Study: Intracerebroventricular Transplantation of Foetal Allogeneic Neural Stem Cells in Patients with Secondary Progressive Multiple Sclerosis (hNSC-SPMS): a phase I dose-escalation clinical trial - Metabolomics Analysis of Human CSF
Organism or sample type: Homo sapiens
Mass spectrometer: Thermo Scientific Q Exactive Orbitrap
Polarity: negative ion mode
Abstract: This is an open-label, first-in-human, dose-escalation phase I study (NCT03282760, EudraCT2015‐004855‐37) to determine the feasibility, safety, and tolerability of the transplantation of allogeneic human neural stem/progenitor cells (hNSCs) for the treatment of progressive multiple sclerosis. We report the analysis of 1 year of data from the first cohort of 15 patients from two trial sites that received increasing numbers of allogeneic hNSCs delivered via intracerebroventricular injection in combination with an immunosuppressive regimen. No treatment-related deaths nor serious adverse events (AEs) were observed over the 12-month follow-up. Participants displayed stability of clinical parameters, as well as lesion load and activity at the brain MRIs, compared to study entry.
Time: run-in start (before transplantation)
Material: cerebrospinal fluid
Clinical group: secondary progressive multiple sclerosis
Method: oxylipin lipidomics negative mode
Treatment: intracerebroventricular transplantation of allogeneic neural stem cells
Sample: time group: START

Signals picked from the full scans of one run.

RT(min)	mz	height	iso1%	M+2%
0.04	419.0513	2.5e4	-	-
0.04	195.9126	2.0e4	-	-
0.06	228.9600	2.1e4	-	-
0.07	105.9345	1.9e4	-	-
0.08	165.2611	2.3e4	-	-
0.08	227.1398	2.2e4	-	-
0.08	230.9554	2.3e4	-	-
0.08	172.0971	1.9e4	-	-
0.09	238.6730	2.3e4	-	-
0.09	222.6799	2.3e4	-	-
0.09	178.9931	2.0e4	-	-
0.13	208.9530	2.2e4	-	-
0.14	180.1135	2.2e4	-	-
0.14	267.9288	2.0e4	-	-
0.15	250.1561	2.1e4	-	-
0.15	279.9076	2.1e4	-	-
0.15	283.9298	2.0e4	-	-
0.17	266.1512	2.7e4	-	-
0.17	122.8929	2.1e4	-	-
0.17	237.1244	2.0e4	-	-
0.19	257.9945	2.2e4	-	-
0.19	169.0861	1.9e4	-	-
0.20	311.8525	1.9e4	-	-
0.21	218.9468	2.7e4	-	-
0.21	178.9483	2.0e4	-	-
0.21	237.1356	1.9e4	-	-
0.22	171.1131	1.9e4	-	-
0.23	252.9967	2.1e4	-	-
0.23	161.9723	2.1e4	-	-
0.23	597.0106	2.2e4	-	-
0.24	207.9491	2.0e4	-	-
0.25	243.1602	2.0e4	-	-
0.25	238.1196	2.8e4	-	-
0.25	264.1355	2.3e4	-	-
0.25	250.1197	2.2e4	-	-
0.26	352.8721	2.4e4	-	-
0.26	250.1561	1.9e4	-	-
0.27	198.0778	2.1e4	-	-
0.27	110.0598	2.0e4	-	-
0.27	176.0458	2.4e4	-	-
